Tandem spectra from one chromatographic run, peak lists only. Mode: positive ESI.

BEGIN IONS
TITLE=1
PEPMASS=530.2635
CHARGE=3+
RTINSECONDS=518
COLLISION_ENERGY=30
120.0811 24
136.0763 70
159.0756 17
172.0703 11
177.0865 100
287.1508 29
304.1775 15
347.1349 13
462.1659 9
550.3214 17
551.3268 11
560.2744 9
627.8075 52
628.2977 32
636.3102 49
636.8133 32
637.3156 10
641.3017 14
641.8103 11
665.3365 51
666.3491 28
682.3758 19
684.3411 8
793.4459 8
851.1461 8
908.4817 18
909.4694 10
1389.0951 9
END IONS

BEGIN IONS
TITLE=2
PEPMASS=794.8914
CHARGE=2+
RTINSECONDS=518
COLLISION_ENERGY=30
120.0811 16
136.0761 49
177.0863 25
287.1508 20
304.1775 24
550.3214 19
618.7922 17
627.8066 96
628.3013 47
636.3083 100
636.8106 55
637.3156 15
641.8037 26
650.3140 21
650.8176 13
665.3366 68
666.3486 29
682.3757 20
684.3381 29
684.8338 15
692.8585 16
693.3605 15
908.4828 30
909.4694 17
1136.5457 13
1271.6498 24
1272.6395 13
1299.6293 16
END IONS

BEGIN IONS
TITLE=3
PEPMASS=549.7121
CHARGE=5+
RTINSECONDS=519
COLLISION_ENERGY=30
253.1637 14
270.1913 16
512.3216 25
546.3149 15
602.3525 15
615.6796 18
621.3549 59
621.6945 29
622.0311 24
622.3550 17
625.8596 15
632.8527 20
641.3619 49
642.3657 15
650.6127 16
653.7087 17
695.8964 35
696.3964 28
731.4126 18
731.9194 16
742.4164 26
759.9304 23
760.4472 19
770.4089 100
771.4038 39
795.4604 30
795.9483 29
796.4630 29
END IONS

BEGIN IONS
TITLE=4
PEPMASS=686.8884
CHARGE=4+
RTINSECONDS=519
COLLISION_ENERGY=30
641.3618 27
654.8678 27
655.1207 37
659.0517 17
659.3888 16
682.6292 16
682.8861 36
683.1407 29
686.8949 100
695.8958 34
696.3998 25
731.9141 20
742.4089 22
759.9277 36
760.4477 34
770.4096 80
771.4045 33
795.4619 63
795.9530 67
796.4635 29
859.9990 18
883.4801 18
903.0262 16
931.5280 33
932.0471 37
932.5301 17
940.5255 31
1027.5343 24
END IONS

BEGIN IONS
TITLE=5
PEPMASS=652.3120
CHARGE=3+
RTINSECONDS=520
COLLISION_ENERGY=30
143.7756 34
159.0585 44
171.1110 59
187.0545 37
199.1087 47
239.1491 43
240.1342 46
244.1293 37
266.1225 65
286.1198 59
314.1365 100
478.3442 41
526.2712 88
528.2347 61
715.8319 41
784.0754 43
810.4171 73
827.4193 71
1029.4838 52
END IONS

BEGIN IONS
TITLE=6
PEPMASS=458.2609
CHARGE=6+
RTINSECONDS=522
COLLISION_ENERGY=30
253.1676 100
270.1913 67
466.2639 40
466.5219 44
484.3233 33
494.5408 25
494.7913 32
512.3216 72
513.3239 23
530.6378 32
530.9742 38
547.9657 38
548.9769 25
572.6512 35
573.3277 38
621.6929 37
641.3632 52
673.3868 26
695.8954 34
708.1917 24
770.4091 39
771.4039 27
795.9529 41
799.9937 23
843.8683 23
2482.7583 29
END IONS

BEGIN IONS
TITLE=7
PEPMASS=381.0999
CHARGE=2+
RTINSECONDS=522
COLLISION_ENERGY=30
70.0662 3
114.0378 19
122.0277 3
130.0509 12
160.0428 100
161.0471 4
176.0713 9
177.0325 16
217.0632 12
220.0427 7
231.0442 19
235.0220 8
295.0737 3
298.0524 23
354.8365 3
END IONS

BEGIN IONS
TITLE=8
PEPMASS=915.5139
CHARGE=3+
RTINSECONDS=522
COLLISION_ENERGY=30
253.1675 9
729.7270 4
773.4195 5
857.8264 5
861.8198 4
866.8328 4
867.1475 8
867.4867 7
867.8018 7
872.4758 5
872.8231 39
873.1617 44
873.4795 28
873.8217 14
904.1598 5
904.4951 7
909.8356 24
910.1746 31
910.5192 22
910.8494 10
915.5126 100
1053.0643 6
1053.5831 5
1150.6298 5
1174.1199 5
1238.6716 9
1239.1678 6
1242.2351 4
END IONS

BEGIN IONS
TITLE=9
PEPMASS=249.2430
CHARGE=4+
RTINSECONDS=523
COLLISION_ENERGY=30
71.8304 4
140.1439 100
141.1470 10
161.0966 7
204.1372 5
302.2791 13
351.3004 5
358.3421 20
358.8450 8
371.3547 3
464.4189 23
465.4154 6
490.4361 6
491.4369 4
576.5458 17
577.5435 6
602.5631 5
603.5604 5
END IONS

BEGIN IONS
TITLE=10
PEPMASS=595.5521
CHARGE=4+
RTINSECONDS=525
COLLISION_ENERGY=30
251.1057 31
372.1909 37
403.2445 42
518.2784 100
535.3058 27
554.2729 37
554.7683 34
559.2569 29
562.7820 93
563.2800 56
567.7698 47
568.2705 69
628.3470 48
631.6616 48
631.9930 51
646.3839 28
668.0162 37
668.3438 36
677.3486 47
677.6832 37
765.4039 51
836.4773 39
878.4706 36
946.9839 47
947.4816 59
947.9797 32
956.5078 29
1114.5918 37
END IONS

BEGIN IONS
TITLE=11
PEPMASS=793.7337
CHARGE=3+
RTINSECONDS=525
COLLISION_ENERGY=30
403.2445 14
518.2776 49
519.2766 15
554.2706 59
554.7656 28
562.7838 55
563.2772 35
567.7697 16
568.2705 23
576.7805 15
610.8113 14
619.3180 17
619.8300 15
756.4258 22
761.4029 22
885.4511 13
946.9839 16
956.5052 35
957.4905 14
1016.0205 13
1027.5353 35
1028.5444 20
1114.5531 100
1115.5750 46
1116.5596 26
1124.5399 17
1227.6609 40
1228.6442 19
END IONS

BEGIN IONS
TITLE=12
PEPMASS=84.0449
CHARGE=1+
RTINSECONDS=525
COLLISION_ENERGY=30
55.0552 6
56.0506 18
68.0253 1
84.0454 100
END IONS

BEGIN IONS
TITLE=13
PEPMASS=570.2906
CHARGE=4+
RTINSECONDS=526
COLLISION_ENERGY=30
287.2107 32
469.3155 37
485.7113 32
487.2480 38
518.2792 100
562.7858 79
568.2577 44
628.3471 43
784.4296 44
785.4307 40
914.9043 39
937.3566 40
1013.5372 71
END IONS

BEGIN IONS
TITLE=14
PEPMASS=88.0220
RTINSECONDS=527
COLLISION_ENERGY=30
56.0506 4
69.0707 9
70.0662 100
72.9988 9
END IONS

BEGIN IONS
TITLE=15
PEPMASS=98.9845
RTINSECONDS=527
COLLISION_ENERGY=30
55.0551 1
58.0659 1
65.0762 1
70.0662 1
71.0499 2
81.0706 1
83.0861 1
98.9845 100
END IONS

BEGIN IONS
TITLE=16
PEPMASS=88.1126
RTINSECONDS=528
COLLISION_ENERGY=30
56.0506 4
60.0817 3
69.0704 5
70.0662 100
72.9987 10
END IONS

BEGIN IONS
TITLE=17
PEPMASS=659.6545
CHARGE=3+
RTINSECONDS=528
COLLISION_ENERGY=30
136.0765 64
209.0914 25
226.1173 56
244.1293 26
251.1057 29
359.1611 27
462.1659 28
587.2474 20
733.2924 28
745.8630 27
750.2977 50
756.4134 52
757.4134 21
765.4040 27
800.4016 30
800.8958 22
814.3922 38
814.8903 44
885.4762 31
886.4767 21
956.4960 60
957.4906 32
1027.5488 46
1028.5446 21
1114.5553 100
1115.5758 83
1116.5709 32
1227.6646 27
END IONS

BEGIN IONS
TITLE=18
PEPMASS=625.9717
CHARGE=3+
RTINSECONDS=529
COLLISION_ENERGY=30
129.1028 84
130.8947 15
136.0767 74
150.0585 22
209.0914 25
226.1183 47
230.1113 13
244.1293 23
344.1182 30
352.6594 17
361.6595 29
416.1010 14
462.1659 24
655.3765 47
656.3802 21
750.3070 33
784.4296 54
785.4099 28
855.4500 76
926.4830 43
1013.5343 100
1014.5172 47
1015.5294 19
1126.6174 27
END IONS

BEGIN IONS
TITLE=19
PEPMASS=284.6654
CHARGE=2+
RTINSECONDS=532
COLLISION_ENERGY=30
58.0659 5
70.3194 4
72.0818 26
120.0812 100
121.0846 6
140.1440 5
166.0868 15
287.1510 34
288.1549 6
304.1782 22
375.2470 5
421.2531 22
422.2545 5
END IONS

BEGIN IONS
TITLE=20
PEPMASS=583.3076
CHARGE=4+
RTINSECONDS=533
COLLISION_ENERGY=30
171.1141 17
175.0917 4
228.1346 25
271.1754 5
299.1733 8
358.7096 6
359.2062 6
551.9166 7
597.3503 5
615.3610 6
619.3619 7
692.8239 5
699.3908 7
716.4094 100
717.4094 31
815.4733 14
886.5227 28
887.5289 10
894.4657 9
894.9734 5
960.5045 9
960.9846 7
996.0175 7
1014.6091 12
1015.6213 6
1090.4281 5
1203.5472 10
1204.5380 5
END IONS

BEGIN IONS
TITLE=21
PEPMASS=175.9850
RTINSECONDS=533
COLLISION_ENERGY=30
84.9603 7
88.0221 100
89.0254 4
114.9570 19
115.9642 11
116.9728 9
117.9799 15
130.0326 93
131.0360 5
132.9671 7
161.9708 4
END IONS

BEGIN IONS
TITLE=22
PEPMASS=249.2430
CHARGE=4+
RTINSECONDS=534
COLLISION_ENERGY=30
71.2303 5
84.0812 4
105.0338 19
140.1440 100
141.1469 8
161.0966 6
165.9713 4
182.9757 5
204.1399 4
217.9905 9
225.9926 7
235.9991 5
302.2793 13
302.7836 4
351.3004 3
358.3440 17
358.8450 9
371.8507 3
464.4189 24
465.4249 7
490.4361 6
576.5458 17
577.5435 4
602.5631 4
603.5604 7
END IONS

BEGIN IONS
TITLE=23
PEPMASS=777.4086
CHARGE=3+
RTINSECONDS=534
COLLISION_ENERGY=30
171.1132 15
228.1342 50
299.1735 20
313.2248 16
699.3907 8
716.4095 100
717.4104 35
718.4181 8
815.4690 24
816.4912 9
886.5250 40
887.5270 16
894.4587 13
894.9739 10
959.9884 13
960.4999 11
960.9845 8
995.5059 10
996.0074 11
1014.6051 17
1015.6213 9
1109.0713 9
1109.5619 8
1127.6838 11
1203.5491 10
1204.5378 8
1361.8221 12
1362.8105 8
END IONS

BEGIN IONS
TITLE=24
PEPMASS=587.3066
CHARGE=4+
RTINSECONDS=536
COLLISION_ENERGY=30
170.5118 12
171.1110 10
228.1344 20
716.4135 100
717.4148 38
887.5039 26
894.9734 16
1276.0912 16
END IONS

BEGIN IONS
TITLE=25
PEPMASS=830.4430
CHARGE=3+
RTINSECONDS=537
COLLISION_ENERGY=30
186.1244 22
195.0757 19
200.1037 14
213.0880 24
230.1147 72
237.1344 12
242.1515 12
262.1040 34
313.1881 16
336.2048 16
341.1450 18
358.1744 52
359.1534 100
360.1629 22
458.2239 17
471.2597 17
599.3214 13
670.3640 17
731.9006 14
769.4335 24
770.4294 12
906.4863 22
1005.5626 28
1006.5649 14
1104.6315 35
1105.6459 20
1462.7612 34
1463.7600 24
END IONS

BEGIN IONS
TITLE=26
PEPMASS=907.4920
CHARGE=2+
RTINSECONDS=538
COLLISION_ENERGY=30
129.1023 9
195.0754 9
200.1037 9
214.1539 10
230.1148 54
240.0989 7
242.1515 11
313.1882 12
323.1721 10
340.1985 6
341.1467 7
358.1750 43
458.2333 7
471.2598 14
486.2320 18
507.2563 8
524.2844 7
542.2923 10
571.3279 9
599.3206 26
670.3641 16
787.4363 100
788.4397 34
956.5359 8
972.5595 7
1073.6177 8
1144.6564 13
1343.7360 8
END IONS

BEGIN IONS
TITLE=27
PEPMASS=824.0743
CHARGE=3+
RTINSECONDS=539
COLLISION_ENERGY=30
185.0567 17
245.0762 32
263.0891 52
460.7462 17
526.7753 17
607.3328 15
837.4418 13
925.9993 44
926.5043 58
926.9912 30
927.5001 12
956.0030 12
977.0046 12
990.5367 38
991.0276 27
1041.0435 39
1041.5564 31
1042.0348 24
1042.5454 15
1055.0411 100
1055.5345 98
1056.0500 48
1056.5410 28
1090.5647 28
1091.5902 18
1104.5662 14
1105.0886 16
1162.6055 21
END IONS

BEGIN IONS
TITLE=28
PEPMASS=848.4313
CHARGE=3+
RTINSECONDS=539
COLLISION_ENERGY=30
185.1286 100
186.1214 8
195.8348 7
203.1036 16
216.1346 37
219.1501 16
231.0977 26
239.1771 17
240.1342 17
247.1415 7
257.1608 9
276.1343 29
277.1205 20
284.1971 35
285.1993 8
335.9360 7
404.2294 8
428.2175 8
430.2671 8
446.2310 10
474.2331 10
559.3196 9
611.3128 20
612.3032 7
754.3779 7
825.4363 9
850.4869 13
997.4799 9
END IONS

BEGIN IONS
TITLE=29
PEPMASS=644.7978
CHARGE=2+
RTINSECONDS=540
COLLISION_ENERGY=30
101.0714 23
102.0551 16
114.0554 36
130.0508 20
133.0614 30
148.0613 94
184.0603 8
201.0873 10
219.0976 74
226.0828 13
229.0816 55
231.0977 20
240.0990 10
242.1515 9
244.0928 100
246.1086 41
258.1101 20
357.1421 74
360.1379 13
369.1384 12
387.1537 13
470.2314 38
488.1981 16
553.2615 21
571.2761 11
583.2725 8
601.2885 11
682.3082 18
END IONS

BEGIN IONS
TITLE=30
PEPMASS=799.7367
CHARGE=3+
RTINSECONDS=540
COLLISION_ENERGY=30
166.0849 60
186.0876 29
187.1449 78
212.1030 40
215.1382 22
216.0992 49
231.1110 35
276.1341 100
277.1189 72
283.1773 26
294.1431 21
370.1764 20
427.1940 21
431.2677 44
462.2789 29
466.2067 25
484.2122 27
487.8197 24
501.8068 20
545.3232 31
579.3643 40
703.8857 25
767.4163 27
889.5386 53
890.5208 21
1291.7113 23
1476.8113 28
1534.8235 28
END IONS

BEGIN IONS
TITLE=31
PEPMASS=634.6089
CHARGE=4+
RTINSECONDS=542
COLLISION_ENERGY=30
186.3142 38
199.1087 46
206.6046 38
262.1206 39
445.3116 37
506.2285 44
731.4127 100
759.4141 100
1107.3569 46
END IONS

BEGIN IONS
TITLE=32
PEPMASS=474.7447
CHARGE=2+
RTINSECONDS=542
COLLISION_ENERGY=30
70.0661 27
84.0814 12
86.0969 43
102.0559 18
129.1022 22
130.0660 10
132.0814 35
159.0925 77
160.0948 5
170.0606 100
171.0643 8
197.1278 7
199.1082 13
227.1015 32
234.1298 8
243.1338 22
261.1413 6
289.1359 16
306.1595 8
317.1309 5
356.1457 33
374.1600 4
445.2204 9
469.2310 11
487.2383 44
488.2390 8
556.2586 6
615.3367 11
END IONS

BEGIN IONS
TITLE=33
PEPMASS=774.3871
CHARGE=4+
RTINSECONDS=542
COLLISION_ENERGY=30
221.1295 49
247.1304 58
619.3179 25
844.4266 49
845.4282 33
862.4438 100
863.4539 36
901.4583 64
901.9462 25
907.4694 25
907.8066 44
908.4554 24
913.1219 39
913.4623 35
914.4581 25
930.4540 31
939.4831 26
944.4736 36
945.4655 28
950.1426 31
950.4760 33
950.8096 45
951.1434 27
993.9931 65
994.4960 80
995.0044 36
995.5107 29
1028.5443 36
END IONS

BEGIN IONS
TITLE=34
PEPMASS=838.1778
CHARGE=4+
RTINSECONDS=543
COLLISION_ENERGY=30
328.1494 14
530.2438 16
684.3578 13
690.6840 11
747.3914 11
752.7269 94
753.0580 100
753.3907 57
753.7297 17
843.1015 12
843.4266 12
886.4764 12
935.1555 18
968.5158 12
968.8303 13
969.1736 17
977.4970 11
1002.5198 21
1002.8497 16
1017.5270 11
1026.5137 16
1048.8634 13
1049.2179 11
1049.5403 12
1094.5283 22
1095.5343 11
1129.0958 13
1129.5997 13
END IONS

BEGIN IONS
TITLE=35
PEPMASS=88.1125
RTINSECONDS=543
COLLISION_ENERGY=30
56.0505 4
69.0706 4
70.0662 100
72.0817 3
72.9986 9
END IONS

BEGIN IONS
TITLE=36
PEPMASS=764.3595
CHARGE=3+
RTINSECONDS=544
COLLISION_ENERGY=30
191.1182 100
219.1132 97
762.4402 56
END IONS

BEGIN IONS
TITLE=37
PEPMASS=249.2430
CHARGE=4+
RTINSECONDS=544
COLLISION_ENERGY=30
71.9895 4
94.0656 5
111.0443 6
140.1440 100
141.1470 7
161.0966 9
204.1012 8
302.2795 9
302.7836 4
358.3434 19
358.8450 6
359.3484 4
464.4168 23
465.4249 6
490.4361 4
576.5443 12
577.5435 5
602.5631 5
603.5604 5
END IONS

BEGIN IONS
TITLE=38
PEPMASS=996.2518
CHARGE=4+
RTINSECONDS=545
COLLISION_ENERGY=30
292.1627 29
310.1768 22
359.1739 27
367.1953 52
459.1836 33
495.2926 47
531.7758 31
658.3622 28
700.3741 32
709.8748 21
774.8904 23
860.4058 25
866.4456 43
894.4384 100
895.4559 44
980.9847 29
991.5010 24
1011.5506 30
1034.5460 23
1060.5259 36
1061.5421 26
1062.5269 75
1063.5459 42
1173.6239 25
1234.9175 22
1288.6344 48
1594.8108 27
1961.9337 37
END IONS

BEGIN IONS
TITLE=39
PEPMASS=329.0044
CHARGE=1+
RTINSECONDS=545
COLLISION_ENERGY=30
98.9844 100
174.9924 9
176.9902 5
END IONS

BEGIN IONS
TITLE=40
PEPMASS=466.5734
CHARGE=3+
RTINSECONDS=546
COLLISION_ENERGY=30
97.7281 9
120.0811 5
129.1023 19
134.0454 14
136.0759 8
186.1238 19
235.1452 11
263.1379 10
287.1554 6
330.1659 6
331.1753 11
338.6742 8
349.1866 8
390.4182 5
420.2617 7
448.2495 8
462.2696 13
581.2869 16
591.2504 100
592.2595 23
593.2590 6
704.3326 23
705.3405 7
1292.5486 5
END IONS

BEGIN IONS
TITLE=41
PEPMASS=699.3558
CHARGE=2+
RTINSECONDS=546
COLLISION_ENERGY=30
120.0811 11
129.1023 100
136.0757 52
183.1495 8
186.1230 60
233.1134 7
235.1444 32
236.1470 8
249.0727 7
263.1379 13
287.1508 10
569.8027 12
574.2938 40
574.8019 17
583.3023 52
583.8073 14
591.2520 64
592.2598 20
704.3343 31
789.4336 22
817.4229 45
818.4189 15
874.4398 47
875.4412 15
891.4644 34
892.4648 16
1002.5359 39
1003.5432 24
END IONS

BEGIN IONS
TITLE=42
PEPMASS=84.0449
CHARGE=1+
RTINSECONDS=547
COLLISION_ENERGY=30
55.0552 13
56.0506 18
71.9530 1
84.0454 100
END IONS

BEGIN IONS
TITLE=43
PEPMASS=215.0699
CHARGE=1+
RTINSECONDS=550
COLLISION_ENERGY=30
53.0395 7
57.0710 6
67.0551 4
69.0707 16
81.0706 3
95.0502 5
105.0450 4
109.1014 17
111.0809 3
121.0290 100
122.0315 4
141.0008 46
142.0036 5
158.0267 27
159.0300 4
215.0694 91
END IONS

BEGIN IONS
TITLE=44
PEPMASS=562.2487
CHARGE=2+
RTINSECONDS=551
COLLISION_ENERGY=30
81.5917 10
84.2159 10
86.0971 61
103.1373 11
120.0813 84
166.0869 100
168.8786 11
215.1024 22
221.0922 11
229.1180 12
233.9766 11
235.1076 13
252.4433 12
263.3445 11
281.1142 43
518.6040 12
721.8458 14
1085.3915 12
END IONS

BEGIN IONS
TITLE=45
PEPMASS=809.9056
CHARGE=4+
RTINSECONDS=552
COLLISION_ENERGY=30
235.8925 24
247.1304 52
290.1507 43
303.1385 72
322.6493 27
377.2195 37
391.1948 29
610.8686 29
615.3320 42
876.2276 28
913.4884 28
929.9696 30
936.4860 46
938.9644 31
945.4655 35
986.5157 63
988.4876 30
993.9931 100
994.4985 56
995.0044 45
997.5096 32
997.8384 43
1004.5084 69
1237.1018 43
1756.0127 31
END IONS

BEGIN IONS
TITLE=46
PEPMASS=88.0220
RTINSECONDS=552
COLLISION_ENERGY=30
69.0706 8
70.0662 100
72.9987 12
END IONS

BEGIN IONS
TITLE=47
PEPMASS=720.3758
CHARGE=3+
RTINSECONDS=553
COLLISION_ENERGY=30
176.1072 13
216.1353 10
221.1289 12
224.1033 11
228.0978 13
242.1129 16
276.0865 9
285.1582 11
311.1263 100
312.1278 15
313.1517 28
400.1823 10
589.8404 17
590.3504 10
710.3914 26
710.8977 22
711.4020 8
745.9149 21
746.4198 11
859.4492 9
859.9554 12
868.4515 13
1079.6147 10
1150.6603 26
1151.6614 25
1178.6719 58
1179.6716 37
1180.6815 12
END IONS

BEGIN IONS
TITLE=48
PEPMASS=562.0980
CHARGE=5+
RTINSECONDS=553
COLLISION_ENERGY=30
195.0883 47
231.1710 64
266.1595 82
276.1735 53
281.1142 100
292.1011 52
354.1401 87
392.2021 76
482.2375 50
530.4755 59
530.6842 59
589.3178 49
608.8260 72
612.0589 51
613.0079 89
613.3391 57
637.8346 60
638.0944 47
658.3463 46
662.5963 54
711.0063 49
760.3876 56
765.7454 54
821.7598 58
822.0727 66
889.4630 53
962.9937 53
2086.2322 46
END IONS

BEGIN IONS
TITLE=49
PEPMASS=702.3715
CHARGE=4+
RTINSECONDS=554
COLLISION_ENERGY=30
231.1707 73
239.1130 62
266.1625 68
292.1058 46
310.1146 49
318.1221 59
336.1281 100
354.1375 90
482.2347 72
608.5838 59
634.0926 45
662.6124 55
662.8547 89
663.0948 77
711.0242 54
722.7292 47
760.3875 49
783.4039 62
811.4243 49
816.0698 46
816.7557 46
821.7608 72
822.0856 58
859.7837 49
875.9570 46
962.9936 50
997.5089 58
1048.0585 47
END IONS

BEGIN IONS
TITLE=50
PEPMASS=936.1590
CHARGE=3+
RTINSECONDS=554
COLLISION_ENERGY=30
239.1146 44
266.1629 63
310.1146 53
318.1194 50
336.1297 56
354.1394 100
482.2360 61
529.3768 58
783.4062 46
815.7382 35
816.0643 39
816.4016 35
822.0671 59
822.4304 36
859.7820 45
860.1186 36
892.7897 41
962.9884 44
1048.5376 51
1084.5720 45
1097.5734 41
1098.0739 53
1098.6016 37
1162.1166 38
1163.1306 68
1163.6180 71
1164.1400 42
1227.6643 39
END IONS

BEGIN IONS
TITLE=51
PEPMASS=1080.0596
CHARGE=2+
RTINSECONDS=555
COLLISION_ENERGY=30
216.1353 18
221.1296 15
285.1582 14
311.1218 65
313.1514 40
382.1736 14
465.2153 14
643.3397 18
671.3364 17
746.4235 14
859.4731 12
868.9669 14
981.4512 14
1051.6074 16
1150.6625 97
1151.6602 64
1152.6571 19
1178.6672 100
1179.6682 63
1180.6621 20
1462.8013 21
1463.8176 17
1490.7972 13
1695.8530 19
1735.9468 15
1736.9076 16
1821.0084 22
1822.0306 23
END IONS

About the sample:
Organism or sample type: Homo sapiens
Mass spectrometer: Agilent 6545 QTOF
Sample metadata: material: breast cancer cells; extract: 80% methanol; genotype: KDM2B knockdown (shKDM2B); strain: MDA-MB-231; chromatography: Reversed phase; Agilent InfityLab Poroshell 120 SB-C18 (100 x 2.1mm, 2.7um)
Title: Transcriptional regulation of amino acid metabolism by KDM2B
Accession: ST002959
